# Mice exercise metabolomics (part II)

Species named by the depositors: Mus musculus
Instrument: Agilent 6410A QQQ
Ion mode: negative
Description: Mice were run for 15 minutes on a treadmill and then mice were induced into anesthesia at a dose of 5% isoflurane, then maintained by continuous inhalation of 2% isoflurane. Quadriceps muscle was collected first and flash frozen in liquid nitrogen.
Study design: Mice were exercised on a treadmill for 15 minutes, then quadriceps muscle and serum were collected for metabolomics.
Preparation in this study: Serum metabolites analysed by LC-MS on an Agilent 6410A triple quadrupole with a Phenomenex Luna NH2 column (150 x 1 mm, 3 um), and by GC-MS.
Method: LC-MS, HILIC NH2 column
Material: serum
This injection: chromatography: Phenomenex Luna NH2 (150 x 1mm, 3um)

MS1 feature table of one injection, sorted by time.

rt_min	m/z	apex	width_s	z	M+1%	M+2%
14.92	515.288	7.9e2	41	-	-	-
14.94	219.848	1.0e3	10	-	-	-
14.94	198.958	9.3e2	31	-	-	-
14.94	259.821	7.8e2	14	-	-	-
14.96	194.914	2.2e3	10	-	-	-
14.96	115.082	1.1e3	11	-	-	-
14.96	276.057	8.6e2	19	-	-	-
14.96	256.238	8.3e2	7	-	-	-
14.96	314.908	7.8e2	10	-	-	-
14.97	250.983	1.4e3	10	-	-	-
14.97	172.838	1.1e3	10	-	-	-
14.99	221.846	8.4e2	24	-	-	-
14.99	193.060	7.7e2	5	-	-	-
15.01	330.926	1.4e3	11	-	-	-
15.01	176.049	1.3e3	8	-	-	-
15.02	274.057	1.3e3	27	-	-	-
15.02	488.286	9.4e2	32	-	-	-
15.04	255.828	1.6e3	8	-	-	-
15.04	219.852	1.2e3	14	-	-	-
15.04	132.875	1.0e3	10	-	-	-
15.06	209.940	2.5e3	19	-	-	-
15.06	257.825	2.1e3	11	-	-	-
15.06	136.943	1.8e3	26	-	-	-
15.06	164.841	1.2e3	65	-	-	-
15.06	285.105	9.8e2	6	-	-	-
15.06	341.033	8.2e2	25	-	-	-
15.09	174.962	1.4e3	14	-	-	-
15.09	256.243	1.1e3	5	-	-	-
15.11	195.040	1.2e3	18	-	-	-
15.11	221.850	7.8e2	6	-	-	-
15.12	433.303	1.4e3	23	-	-	-
15.12	335.912	7.9e2	29	-	-	-
15.14	345.094	1.2e3	47	-	-	-
15.14	253.013	8.0e2	15	-	-	-
15.16	209.071	9.2e2	30	-	-	-
15.17	170.837	1.1e3	37	-	-	-
15.17	136.892	9.4e2	8	-	-	-
15.17	177.038	9.0e2	14	-	-	-
15.17	417.075	8.5e2	37	-	-	-
15.17	338.898	8.2e2	33	-	-	-
15.17	263.058	7.8e2	9	-	-	-
15.19	255.825	1.9e3	11	-	-	-
15.19	297.829	1.6e3	10	-	-	-
15.19	161.848	1.4e3	6	-	-	-
15.19	121.036	8.3e2	23	-	-	-
15.19	519.275	7.6e2	81	-	-	-
15.21	209.937	2.5e3	32	-	-	-
15.21	174.957	1.4e3	12	-	-	-
15.24	214.917	1.7e3	54	-	-	-
15.24	172.839	8.5e2	19	-	-	-
15.26	290.910	1.4e3	57	-	-	-
15.26	449.293	8.8e2	54	-	-	-
15.26	313.912	7.7e2	54	-	-	-
15.26	402.998	7.7e2	49	-	-	-
15.27	219.848	1.3e3	22	-	-	-
15.27	193.057	9.6e2	37	-	-	-
15.27	463.276	8.1e2	12	-	-	-
15.31	261.060	1.6e3	32	-	-	-
15.31	270.942	1.2e3	9	-	-	-
15.31	212.934	1.0e3	24	-	-	-
15.31	211.933	9.5e2	4	-	-	-
15.31	221.845	8.9e2	26	-	-	-
15.32	250.985	1.6e3	33	-	-	-
15.32	289.915	1.5e3	35	-	-	-
15.32	257.929	1.1e3	52	-	-	-
15.32	171.141	1.0e3	12	-	-	-
15.32	201.806	8.5e2	21	-	-	-
15.34	134.867	1.0e3	8	-	-	-
15.34	172.836	9.0e2	23	-	-	-
15.36	283.268	2.5e3	58	1	25	-
15.37	366.890	2.0e3	99	-	-	-
15.37	417.075	8.8e2	44	-	-	-
15.37	341.037	7.8e2	25	-	-	-
15.39	256.238	1.2e3	15	-	-	-
15.41	270.937	1.3e3	7	-	-	-
15.41	248.046	8.3e2	5	-	-	-
15.41	208.075	7.8e2	8	-	-	-
15.44	310.906	2.5e3	99	-	-	-
15.44	313.908	9.0e2	31	-	-	-
15.44	365.891	8.7e2	36	-	-	-
15.46	174.960	1.5e3	26	-	-	-
15.46	501.269	1.1e3	77	-	-	-
15.46	274.055	1.0e3	39	-	-	-
15.46	212.936	8.9e2	8	-	-	-
15.47	176.048	1.2e3	24	-	-	-
15.47	327.021	1.0e3	41	-	-	-
15.49	314.911	1.3e3	44	-	-	-
15.49	311.911	1.1e3	86	-	-	-
15.49	517.277	8.0e2	35	-	-	-
15.51	157.128	2.1e3	33	-	-	-
15.51	431.233	1.6e3	9	-	-	-
15.51	274.882	9.2e2	28	-	-	-
15.52	272.887	1.6e3	12	-	-	-
15.52	176.900	8.1e2	10	-	-	-
15.52	477.268	8.1e2	79	-	-	-
15.52	513.298	8.0e2	25	-	-	-
15.54	195.037	1.3e3	33	-	-	-
15.54	488.965	1.1e3	9	-	-	-
15.56	343.213	1.4e3	10	-	-	-
15.56	174.956	1.4e3	14	-	-	-
15.56	417.213	8.5e2	7	-	-	-
15.57	343.217	1.7e3	7	-	-	-
15.57	221.848	9.2e2	6	-	-	-
15.57	155.952	8.5e2	27	-	-	-
15.57	274.879	8.4e2	12	-	-	-
15.57	177.906	7.7e2	53	-	-	-
15.59	255.827	2.2e3	15	-	-	-
15.59	219.850	1.5e3	23	-	-	-
15.61	136.894	1.3e3	25	-	-	-
15.61	208.072	9.7e2	13	-	-	-
15.62	315.185	1.7e3	10	-	-	-
15.62	433.295	1.6e3	10	-	-	-
15.62	461.273	1.2e3	41	-	-	-
15.62	211.934	1.1e3	34	-	-	-
15.62	438.970	1.0e3	12	-	-	-
15.62	375.175	8.1e2	10	-	-	-
15.62	276.933	7.8e2	21	-	-	-
15.64	297.826	1.9e3	58	-	-	-
15.64	351.185	1.3e3	4	-	-	-
15.64	299.824	1.2e3	101	-	-	-
15.64	211.937	1.2e3	23	-	-	-
15.64	444.242	7.8e2	23	-	-	-
15.64	463.270	7.8e2	48	-	-	-
15.66	221.843	9.9e2	8	-	-	-
15.66	301.170	8.6e2	4	-	-	-
15.67	195.035	1.2e3	48	-	-	-
15.69	268.906	1.6e3	22	-	-	-
15.69	250.984	1.3e3	28	-	-	-
15.69	259.820	9.4e2	47	-	-	-
15.72	330.923	2.0e3	45	-	-	-
15.72	136.895	1.5e3	26	-	-	-
15.72	433.298	1.4e3	64	-	-	-
15.72	388.975	1.3e3	12	-	-	-
15.72	172.840	1.2e3	19	-	-	-
15.72	274.884	7.9e2	13	-	-	-
15.74	156.950	8.1e2	17	-	-	-
15.76	174.958	1.7e3	19	-	-	-
15.76	261.059	1.6e3	8	-	-	-
15.76	270.941	1.1e3	19	-	-	-
15.76	199.173	7.9e2	37	-	-	-
15.76	177.041	7.7e2	8	-	-	-
15.76	445.297	7.7e2	12	-	-	-
15.77	249.043	2.4e3	6	-	-	-
15.77	272.888	2.3e3	21	-	-	-
15.77	196.904	1.8e3	17	-	-	-
15.77	345.097	8.5e2	24	-	-	-
15.79	635.360	1.4e3	111	-	-	-
15.79	339.035	1.4e3	16	-	-	-
15.79	143.109	1.3e3	18	-	-	-
15.79	396.868	1.2e3	83	-	-	-
15.81	309.106	1.8e3	13	1	29	-
15.82	257.823	2.3e3	23	-	-	-
15.82	307.143	9.4e2	12	-	-	-
15.82	212.935	8.4e2	18	-	-	-
15.82	230.988	7.7e2	18	-	-	-
15.82	187.101	7.6e2	15	-	-	-
15.84	268.904	1.5e3	19	-	-	-
15.84	227.205	8.3e2	60	-	-	-
15.84	449.290	7.6e2	9	-	-	-
15.86	338.974	1.4e3	14	-	-	-
15.86	335.908	8.6e2	18	-	-	-
15.86	235.185	7.8e2	25	-	-	-
15.87	259.120	7.9e2	10	-	-	-
15.91	261.065	1.6e3	20	-	-	-
15.91	196.908	1.5e3	18	-	-	-
15.91	208.075	1.1e3	37	-	-	-
15.91	176.900	9.2e2	21	-	-	-
15.91	263.115	9.0e2	10	-	-	-
15.91	488.287	8.9e2	38	-	-	-
15.91	195.910	8.7e2	18	-	-	-
15.91	263.059	8.1e2	19	-	-	-
15.92	121.031	9.6e2	14	-	-	-
15.92	350.863	8.3e2	34	-	-	-
15.94	285.104	1.6e3	34	-	-	-
15.94	309.103	1.2e3	8	-	-	-
15.94	314.909	1.1e3	13	-	-	-
15.94	59.017	9.8e2	52	-	-	-
15.94	274.884	8.7e2	9	-	-	-
15.96	287.917	2.4e3	19	-	-	-
15.96	272.887	1.9e3	9	-	-	-
15.96	157.129	1.9e3	12	-	-	-
15.96	143.112	1.6e3	60	-	-	-
15.96	325.170	1.3e3	13	-	-	-
15.96	161.846	1.3e3	39	-	-	-
15.96	221.848	1.0e3	17	-	-	-
15.96	128.040	8.5e2	7	-	-	-
15.97	144.069	1.1e3	9	-	-	-
15.97	233.060	9.0e2	12	-	-	-
15.97	337.903	8.9e2	79	-	-	-
15.97	128.035	8.8e2	7	-	-	-
15.97	270.897	7.7e2	8	-	-	-
15.99	136.939	1.8e3	59	-	-	-
15.99	219.850	1.5e3	10	-	-	-
15.99	171.142	1.3e3	25	-	-	-
15.99	515.284	9.6e2	36	1	28	-
15.99	116.933	9.6e2	11	-	-	-
15.99	449.294	8.8e2	13	-	-	-
15.99	219.092	8.6e2	10	-	-	-
16.01	312.913	2.3e3	11	-	-	-
16.01	168.993	1.7e3	7	-	-	-
16.01	270.944	9.2e2	4	-	-	-
16.01	248.049	8.5e2	12	-	-	-
16.01	243.166	8.1e2	10	-	-	-
16.02	489.280	1.6e3	57	-	-	-
16.02	159.070	1.0e3	12	-	-	-
16.02	191.059	8.8e2	6	-	-	-
16.02	209.066	8.6e2	18	-	-	-
16.02	332.918	8.3e2	51	-	-	-
16.02	219.088	8.0e2	11	-	-	-
16.04	162.844	2.5e3	18	-	-	-
16.04	211.059	2.0e3	6	-	-	-
16.04	173.963	1.6e3	18	-	-	-
16.04	193.056	1.4e3	12	-	-	-
16.04	161.050	1.2e3	9	-	-	-
16.04	203.094	8.8e2	9	-	-	-
16.04	261.133	8.3e2	13	-	-	-
16.06	330.925	1.5e3	19	-	-	-
16.06	145.056	1.2e3	8	-	-	-
16.06	215.134	1.2e3	9	-	-	-
16.07	255.827	2.2e3	12	-	-	-
16.07	111.013	1.9e3	6	-	-	-
16.07	147.034	1.7e3	6	-	-	-
16.07	198.958	8.1e2	38	-	-	-
16.09	336.906	2.3e3	4	1	22	-
16.11	199.813	2.1e3	8	-	-	-
16.11	982.997	1.9e3	358	-	-	-
16.11	696.111	1.8e3	10	1	26	-
16.11	129.026	8.2e2	6	-	-	-
16.12	572.086	1.7e3	12	-	-	-
16.12	259.827	7.6e2	8	-	-	-
16.14	162.847	2.0e3	16	-	-	-
16.14	99.017	1.0e3	9	-	-	-
16.14	141.026	8.0e2	11	-	-	-
16.17	74.034	1.7e3	9	-	-	-
16.17	489.286	1.6e3	13	-	-	-
16.17	221.853	8.4e2	9	-	-	-
16.19	176.061	1.2e3	8	-	-	-
16.19	880.023	9.4e2	116	-	-	-
16.21	255.831	1.7e3	17	-	-	-
16.21	386.979	1.2e3	7	-	-	-
16.21	256.245	1.0e3	26	-	-	-
16.21	136.034	8.7e2	7	-	-	-
16.22	444.256	1.0e3	7	-	-	-
16.22	505.288	7.7e2	11	-	-	-
16.24	313.979	2.3e3	12	-	-	-
16.24	198.970	1.7e3	8	-	-	-
16.24	433.304	1.3e3	13	-	-	-
16.24	564.059	8.5e2	7	-	-	-
16.26	241.011	2.1e3	13	-	-	-
16.26	143.116	1.4e3	28	-	-	-
16.26	705.995	7.6e2	55	-	-	-
16.27	188.994	2.1e3	11	-	-	-
16.27	353.082	9.5e2	10	-	-	-
16.29	286.978	2.4e3	7	-	-	-
16.29	363.041	2.3e3	7	-	-	-
16.29	305.038	1.8e3	9	-	-	-
16.29	168.995	1.1e3	7	-	-	-
16.29	288.923	1.1e3	10	-	-	-
16.29	177.049	8.0e2	6	-	-	-
16.31	129.026	2.5e3	6	-	-	-
16.31	392.959	1.5e3	8	-	-	-
16.31	173.967	1.2e3	26	-	-	-
16.31	180.996	8.5e2	22	-	-	-
16.31	156.957	8.5e2	7	-	-	-
16.32	371.020	2.1e3	10	-	-	-
16.32	429.024	1.8e3	5	-	-	-
16.32	678.101	1.1e3	10	-	-	-
16.32	423.074	1.1e3	8	-	-	-
16.32	480.974	9.2e2	8	-	-	-
16.32	354.963	8.4e2	7	-	-	-
16.32	250.991	8.1e2	8	-	-	-
16.34	462.950	2.5e3	9	1	31	-
16.34	464.934	8.0e2	7	-	-	-
16.34	390.992	7.7e2	5	-	-	-
16.36	404.946	2.5e3	8	-	-	-
16.36	495.068	1.3e3	8	-	-	-
16.36	365.072	1.1e3	10	-	-	-
16.36	401.203	8.3e2	8	-	-	-
16.37	424.972	1.8e3	5	-	-	-
16.37	318.987	1.7e3	24	-	-	-
16.37	500.942	8.5e2	9	-	-	-
16.39	168.999	1.7e3	8	-	-	-
16.39	285.109	1.5e3	17	-	-	-
16.39	541.035	1.1e3	8	-	-	-
16.39	392.950	9.9e2	13	-	-	-
16.41	492.961	1.4e3	6	-	-	-
16.41	193.059	1.1e3	9	-	-	-
16.41	448.992	8.0e2	12	-	-	-
16.41	521.044	7.6e2	5	-	-	-
16.42	346.997	2.6e3	11	-	-	-
16.42	134.902	2.5e3	12	-	-	-
16.42	145.022	2.2e3	7	-	-	-
16.42	444.989	2.0e3	7	1	32	-
16.42	555.089	1.8e3	4	-	-	-
16.42	433.304	1.5e3	8	-	-	-
16.42	571.053	1.4e3	10	-	-	-
16.42	103.011	1.3e3	11	-	-	-
16.42	1044.175	1.2e3	5	1	42	-
16.42	466.947	1.1e3	11	-	-	-
16.42	556.056	1.1e3	9	-	-	-
16.42	235.998	1.0e3	9	-	-	-
16.42	714.121	9.6e2	8	-	-	-
16.42	257.826	9.4e2	8	-	-	-
16.42	406.981	9.0e2	9	-	-	-
16.42	73.036	8.7e2	8	-	-	-
16.44	1074.188	2.6e3	7	1	42	17
16.44	255.096	1.9e3	7	-	-	-
16.44	1066.163	1.7e3	7	1	37	-
16.44	1096.168	1.4e3	7	1	43	-
16.44	309.999	1.2e3	10	-	-	-
16.44	792.141	9.9e2	12	1	55	-
16.44	427.080	8.5e2	7	-	-	-
16.44	199.174	8.0e2	12	-	-	-
16.46	822.110	1.2e3	7	-	-	-
16.46	363.011	9.0e2	7	-	-	-
16.47	528.058	1.9e3	10	-	-	-
16.47	378.973	8.4e2	4	-	-	-
16.49	904.099	1.4e3	6	-	-	-
16.51	136.942	1.3e3	16	-	-	-
16.51	208.075	9.8e2	21	-	-	-
16.51	350.908	7.9e2	8	-	-	-
16.52	272.891	1.7e3	31	-	-	-
16.52	806.991	9.5e2	62	-	-	-
16.54	365.934	1.9e3	5	-	-	-
16.54	192.967	1.5e3	6	-	-	-
16.54	88.991	1.3e3	6	-	-	-
16.54	405.034	1.0e3	8	-	-	-
16.54	330.994	8.3e2	5	-	-	-
16.56	340.936	1.1e3	4	-	-	-
16.57	115.007	2.2e3	10	-	-	-
16.57	134.899	2.0e3	22	-	-	-
16.57	197.961	1.2e3	9	-	-	-
16.57	193.057	1.0e3	9	-	-	-
16.59	115.080	1.3e3	13	-	-	-
16.59	143.109	1.2e3	10	-	-	-
16.59	170.837	1.0e3	9	-	-	-
16.59	136.893	9.2e2	5	-	-	-
16.59	449.296	8.2e2	33	-	-	-
16.59	161.015	7.7e2	10	-	-	-
16.61	314.908	9.9e2	19	-	-	-
16.62	249.042	2.6e3	61	-	-	-
16.62	157.126	1.9e3	26	-	-	-
16.62	297.828	1.7e3	9	-	-	-
16.62	214.918	1.3e3	16	-	-	-
16.62	173.962	1.2e3	7	-	-	-
16.62	221.846	1.2e3	11	-	-	-
16.62	461.275	1.0e3	25	-	-	-
16.64	255.829	2.0e3	8	-	-	-
16.64	339.039	1.1e3	14	-	-	-
16.64	558.073	1.1e3	9	-	-	-
16.64	470.263	7.6e2	12	-	-	-
16.66	283.270	1.9e3	9	-	-	-
16.66	160.848	1.9e3	5	-	-	-
16.66	310.907	1.6e3	8	-	-	-
16.66	325.025	1.4e3	8	-	-	-
16.66	199.809	1.2e3	8	-	-	-
16.66	489.279	1.2e3	7	-	-	-
16.66	501.266	9.9e2	13	-	-	-
16.66	200.993	9.6e2	8	-	-	-
16.66	211.938	7.9e2	6	-	-	-
16.67	162.845	1.9e3	10	-	-	-
16.67	143.111	1.5e3	74	-	-	-
16.69	115.011	2.3e3	9	-	-	-
16.69	171.014	2.1e3	8	-	-	-
16.69	195.913	9.1e2	8	-	-	-
16.69	136.897	8.8e2	15	-	-	-
16.71	256.243	9.9e2	10	-	-	-
16.71	177.041	8.4e2	14	-	-	-
16.72	261.063	1.7e3	21	-	-	-
16.72	193.062	9.1e2	7	-	-	-
16.74	419.036	1.4e3	9	-	-	-
16.74	384.972	9.6e2	10	-	-	-
16.74	259.925	8.4e2	29	-	-	-
16.74	639.955	7.7e2	8	-	-	-
16.76	439.056	1.2e3	7	-	-	-
16.76	598.003	1.2e3	8	-	-	-
16.76	1040.039	1.1e3	70	-	-	-
16.76	576.078	8.7e2	4	-	-	-
16.77	715.101	2.2e3	5	1	23	-
16.77	134.051	2.1e3	4	-	-	-
16.77	517.034	1.8e3	7	-	-	-
16.77	561.981	1.7e3	8	-	-	-
16.77	115.079	1.2e3	79	-	-	-
16.77	450.034	1.2e3	9	-	-	-
16.77	444.028	8.5e2	6	-	-	-
16.77	520.026	8.4e2	7	-	-	-
16.77	419.994	7.9e2	7	-	-	-
16.77	96.972	7.6e2	8	-	-	-
16.79	198.959	1.3e3	22	-	-	-
16.79	730.122	9.5e2	6	-	-	-
16.79	657.969	7.9e2	8	-	-	-
16.81	292.893	1.3e3	7	-	-	-
16.81	198.956	1.1e3	7	-	-	-
16.81	558.068	1.1e3	35	1	27	-
16.81	488.286	1.0e3	38	-	-	-
16.81	326.970	7.8e2	6	-	-	-
16.82	115.008	1.4e3	6	-	-	-
16.82	366.916	1.2e3	5	-	-	-
16.84	199.809	1.6e3	11	-	-	-
16.84	176.048	1.4e3	10	-	-	-
